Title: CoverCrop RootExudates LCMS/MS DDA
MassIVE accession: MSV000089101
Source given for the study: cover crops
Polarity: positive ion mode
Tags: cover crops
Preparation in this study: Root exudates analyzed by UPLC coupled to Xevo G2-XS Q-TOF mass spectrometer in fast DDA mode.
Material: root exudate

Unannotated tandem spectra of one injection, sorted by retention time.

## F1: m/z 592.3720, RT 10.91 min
(175.139 33)
(180.016 75)
(233.171 35)
(256.956 42)
(290.054 40)
(300.919 100)
(308.188 51)
(314.987 35)
(322.094 37)
(349.215 37)
(375.177 46)
(385.184 35)
(443.039 40)
(455.142 47)
(510.113 37)
(511.030 39)
(547.188 56)
(547.389 39)

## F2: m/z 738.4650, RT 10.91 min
(87.047 7)
(112.109 4)
(240.154 5)
(273.173 4)
(306.837 6)
(316.997 4)
(381.200 8)
(403.232 4)
(497.272 4)
(509.165 4)
(543.955 5)
(629.777 4)
(630.796 10)
(648.269 4)
(668.850 4)
(675.366 5)
(707.678 5)
(738.473 100)

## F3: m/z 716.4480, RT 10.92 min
(123.118 52)
(133.085 100)
(167.122 74)
(177.109 62)
(327.146 43)
(385.169 55)
(393.202 43)
(413.214 55)
(435.708 50)
(474.232 48)
(502.830 45)
(521.873 50)
(533.812 55)
(571.681 43)
(592.969 48)
(635.398 57)
(687.889 57)
(711.765 76)

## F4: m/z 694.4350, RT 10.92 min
(175.131 44)
(184.073 100)
(254.164 51)
(278.895 51)
(281.057 72)
(282.831 53)
(334.313 72)
(364.039 70)
(405.255 44)
(422.154 49)
(422.476 58)
(501.088 47)
(545.667 72)
(557.263 77)
(589.350 84)
(610.071 74)
(637.417 98)
(681.014 49)

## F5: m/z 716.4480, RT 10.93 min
(117.087 13)
(351.273 6)
(357.169 11)
(452.733 12)
(508.893 7)
(517.326 7)
(526.328 7)
(537.406 7)
(607.808 8)
(612.337 7)
(633.979 7)
(635.848 8)
(636.400 8)
(658.148 8)
(659.335 8)
(699.513 7)
(707.030 7)
(716.450 100)

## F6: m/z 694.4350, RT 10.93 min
(184.075 100)
(294.789 27)
(334.973 52)
(341.219 30)
(397.230 35)
(415.264 38)
(420.891 44)
(439.098 29)
(443.117 39)
(573.391 39)
(606.290 36)
(609.578 27)
(629.625 39)
(648.425 27)
(653.388 59)
(654.190 27)
(658.070 32)
(676.092 36)

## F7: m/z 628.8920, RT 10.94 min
(100.046 36)
(175.101 48)
(289.915 36)
(305.138 48)
(305.259 43)
(352.166 92)
(411.296 39)
(483.190 67)
(496.750 80)
(506.672 64)
(534.792 48)
(546.913 54)
(546.990 89)
(547.933 43)
(569.332 48)
(570.862 74)
(588.046 100)
(612.344 54)

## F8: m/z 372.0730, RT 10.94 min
(73.044 5)
(149.129 7)
(201.146 5)
(215.073 6)
(226.052 5)
(243.173 6)
(250.967 14)
(251.979 5)
(263.027 6)
(266.999 100)
(268.007 42)
(268.058 5)
(282.044 11)
(282.708 6)
(290.844 8)
(344.196 5)
(355.073 25)
(356.069 5)

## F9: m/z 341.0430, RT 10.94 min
(121.098 16)
(135.035 11)
(167.092 29)
(172.978 11)
(175.147 14)
(187.064 13)
(191.048 12)
(193.077 12)
(205.076 13)
(254.108 11)
(266.001 13)
(269.164 13)
(277.010 16)
(284.070 17)
(301.074 100)
(301.152 11)
(301.268 18)
(324.104 29)

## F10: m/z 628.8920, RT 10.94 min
(87.041 40)
(103.039 43)
(153.159 57)
(221.080 38)
(286.146 45)
(286.285 40)
(305.246 100)
(327.209 53)
(350.368 47)
(397.160 47)
(429.663 42)
(439.817 45)
(518.025 42)
(531.369 38)
(547.067 43)
(580.577 45)
(611.476 75)
(611.493 43)

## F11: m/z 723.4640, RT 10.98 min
(175.128 6)
(283.979 6)
(301.075 5)
(480.475 5)
(531.783 5)
(637.976 6)
(643.177 13)
(647.227 5)
(683.404 8)
(698.166 12)
(723.473 100)

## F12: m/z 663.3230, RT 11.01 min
(177.119 27)
(287.162 29)
(345.242 51)
(358.843 33)
(377.209 29)
(397.193 39)
(412.710 30)
(429.734 72)
(450.208 34)
(451.083 48)
(460.776 28)
(484.173 35)
(492.303 32)
(496.265 35)
(518.340 39)
(563.460 35)
(569.347 32)
(624.993 100)

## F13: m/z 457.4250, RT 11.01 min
(139.155 57)
(190.032 22)
(204.120 25)
(207.097 26)
(278.158 26)
(278.293 29)
(293.292 26)
(320.285 26)
(337.277 51)
(343.225 22)
(361.314 35)
(364.184 24)
(375.373 100)
(375.392 52)
(376.854 23)
(413.291 29)
(416.305 39)
(417.226 23)

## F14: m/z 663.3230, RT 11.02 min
(163.037 26)
(198.255 26)
(219.131 39)
(308.286 73)
(331.796 92)
(332.202 35)
(337.155 38)
(397.271 32)
(430.965 100)
(449.764 40)
(464.080 26)
(474.169 74)
(540.937 26)
(541.063 39)
(581.190 43)
(599.300 39)
(651.968 40)
(652.368 39)

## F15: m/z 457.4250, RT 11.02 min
(110.107 30)
(114.001 21)
(135.076 20)
(142.931 19)
(152.077 25)
(234.124 35)
(293.293 66)
(300.180 35)
(331.134 19)
(334.851 20)
(343.240 32)
(375.371 100)
(375.387 32)
(377.262 19)
(413.302 32)
(436.844 54)
(439.192 26)
(441.330 19)

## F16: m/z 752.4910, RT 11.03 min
(139.985 15)
(175.148 25)
(250.137 28)
(311.130 22)
(382.942 15)
(441.898 25)
(489.367 19)
(518.958 32)
(552.518 15)
(591.357 22)
(630.952 15)
(662.381 25)
(670.953 23)
(706.307 17)
(711.634 22)
(712.240 22)
(724.305 18)
(752.490 100)

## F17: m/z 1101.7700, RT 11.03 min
(353.827 5)
(679.768 17)
(757.047 4)
(832.002 5)
(892.369 5)
(911.324 4)
(974.888 6)
(975.993 6)
(1008.165 6)
(1014.741 7)
(1055.995 7)
(1056.630 6)
(1057.235 5)
(1060.499 5)
(1064.390 9)
(1079.925 6)
(1093.116 10)
(1101.755 100)

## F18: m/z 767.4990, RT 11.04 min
(183.166 4)
(267.140 10)
(336.150 4)
(385.169 4)
(413.116 4)
(523.244 6)
(574.172 4)
(630.863 4)
(656.505 4)
(657.351 7)
(667.249 5)
(705.447 4)
(709.112 5)
(727.015 4)
(734.434 8)
(767.501 100)

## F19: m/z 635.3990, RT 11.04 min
(109.070 14)
(275.122 19)
(292.112 12)
(342.814 20)
(347.183 12)
(370.806 14)
(371.120 12)
(409.207 16)
(410.330 31)
(511.125 12)
(519.912 12)
(525.311 15)
(532.273 13)
(570.861 100)
(580.857 12)
(595.265 24)
(595.332 15)
(599.897 16)

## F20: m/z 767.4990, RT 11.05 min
(247.176 5)
(305.069 9)
(343.224 28)
(457.959 7)
(488.206 7)
(545.869 9)
(598.994 13)
(599.344 6)
(620.388 8)
(650.368 8)
(668.294 11)
(670.740 7)
(675.571 7)
(688.585 6)
(707.504 11)
(726.287 27)
(731.437 6)
(767.496 100)

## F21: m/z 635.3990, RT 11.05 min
(177.018 6)
(231.096 6)
(319.258 7)
(323.237 7)
(335.208 7)
(352.337 8)
(367.244 5)
(385.172 5)
(428.370 8)
(450.253 7)
(509.244 5)
(576.362 5)
(594.345 9)
(595.337 7)
(607.354 8)
(608.380 6)
(617.458 7)
(635.406 100)

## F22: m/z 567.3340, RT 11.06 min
(237.211 14)
(253.042 13)
(257.104 13)
(279.050 10)
(289.143 22)
(295.158 9)
(311.188 10)
(343.221 17)
(404.922 9)
(441.206 22)
(442.239 12)
(484.324 12)
(526.362 13)
(529.948 11)
(538.877 23)
(553.016 10)
(556.676 9)
(567.334 100)

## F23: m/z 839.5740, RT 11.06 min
(437.239 3)
(451.845 3)
(486.337 3)
(543.611 5)
(572.180 3)
(653.105 3)
(712.287 3)
(758.939 3)
(759.363 5)
(764.529 5)
(787.218 4)
(798.919 3)
(799.315 3)
(799.427 4)
(799.957 4)
(800.329 3)
(817.157 3)
(839.576 100)

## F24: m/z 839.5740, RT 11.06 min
(123.935 3)
(388.457 3)
(412.323 3)
(435.272 3)
(436.307 4)
(475.131 3)
(509.311 3)
(595.395 3)
(609.279 3)
(615.428 3)
(624.453 4)
(657.969 4)
(711.304 3)
(717.832 4)
(757.457 3)
(799.782 3)
(822.538 2)
(839.573 100)

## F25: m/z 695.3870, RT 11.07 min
(253.136 22)
(288.850 59)
(391.309 20)
(397.012 18)
(399.220 21)
(413.236 17)
(428.856 29)
(431.213 17)
(467.215 22)
(492.440 17)
(567.489 23)
(568.063 19)
(594.344 22)
(601.807 17)
(609.839 19)
(625.934 22)
(660.505 43)
(695.381 100)

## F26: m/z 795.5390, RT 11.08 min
(101.066 4)
(252.190 4)
(431.681 4)
(482.761 4)
(532.382 8)
(550.250 4)
(591.374 5)
(614.771 8)
(650.950 4)
(687.391 4)
(693.926 4)
(694.449 4)
(733.213 5)
(737.002 4)
(753.706 7)
(754.321 4)
(795.528 47)
(795.551 100)

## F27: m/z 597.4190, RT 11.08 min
(149.062 47)
(191.129 36)
(371.222 33)
(378.972 31)
(382.266 43)
(396.961 33)
(403.655 74)
(427.112 36)
(442.405 33)
(451.281 31)
(485.112 100)
(553.846 34)
(554.474 34)
(555.131 31)
(557.226 34)
(563.460 34)
(580.355 34)
(581.436 59)

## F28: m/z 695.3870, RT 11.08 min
(229.195 77)
(301.070 58)
(311.267 77)
(387.185 97)
(413.257 100)
(417.231 77)
(619.432 64)
(621.347 64)
(637.584 84)
(649.347 77)
(653.965 81)
(654.224 58)
(655.355 77)
(665.387 58)

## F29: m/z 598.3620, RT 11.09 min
(125.012 22)
(175.131 24)
(201.111 22)
(241.070 24)
(267.072 32)
(321.241 48)
(344.132 29)
(362.767 48)
(473.148 22)
(476.132 23)
(500.810 24)
(501.107 21)
(516.965 22)
(550.363 22)
(562.864 24)
(581.338 26)
(581.402 22)
(598.356 100)

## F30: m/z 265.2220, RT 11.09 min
(69.073 30)
(77.038 16)
(79.059 16)
(81.071 57)
(83.086 15)
(91.055 13)
(93.067 31)
(93.072 26)
(95.087 100)
(97.102 26)
(109.103 41)
(111.083 23)
(121.101 22)
(135.120 45)
(136.122 13)
(139.003 13)
(139.113 12)
(149.132 22)
